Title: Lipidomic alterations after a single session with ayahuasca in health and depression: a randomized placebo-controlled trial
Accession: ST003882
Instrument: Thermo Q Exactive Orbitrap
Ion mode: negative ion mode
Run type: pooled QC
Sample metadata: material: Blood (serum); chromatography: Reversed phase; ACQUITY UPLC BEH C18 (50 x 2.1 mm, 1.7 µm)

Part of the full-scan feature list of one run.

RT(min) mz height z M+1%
9.90 407.2826 1.1e5 - -
9.90 465.2637 1.1e5 - -
9.90 187.1340 1.0e5 - -
9.92 431.2286 1.6e5 - -
9.92 743.2956 1.3e5 - -
9.92 269.0131 1.3e5 - -
9.92 371.2076 1.2e5 - -
9.92 301.1658 1.2e5 - -
9.92 209.0043 1.1e5 - -
9.93 467.2861 1.9e5 - -
9.93 563.2844 1.7e5 - -
9.93 243.1602 1.4e5 - -
9.93 333.1556 1.3e5 - -
9.93 331.1761 1.2e5 - -
9.93 219.9992 1.0e5 - -
9.93 421.3000 9.2e4 - -
9.95 698.3289 1.7e5 1 55
9.95 280.9741 1.4e5 - -
9.95 231.0873 1.3e5 - -
9.95 282.2523 1.2e5 - -
9.95 116.9286 9.4e4 - -
9.97 209.9690 1.8e5 - -
9.97 490.2507 1.6e5 - -
9.97 215.1289 1.3e5 - -
9.97 255.1240 1.2e5 - -
9.97 492.2456 9.4e4 - -
9.98 178.0955 1.4e5 - -
9.98 415.1977 1.4e5 - -
9.98 173.0454 1.3e5 - -
9.98 162.0197 1.0e5 - -
9.98 315.1813 9.1e4 - -
9.99 257.1032 1.5e5 - -
9.99 661.5259 1.3e5 - -
9.99 510.9181 1.2e5 - -
10.00 653.5840 3.1e5 - -
10.00 817.6443 1.3e5 - -
10.00 550.8398 1.1e5 - -
10.00 117.0557 9.9e4 - -
10.02 843.5858 2.0e5 - -
10.02 431.0299 1.7e5 - -
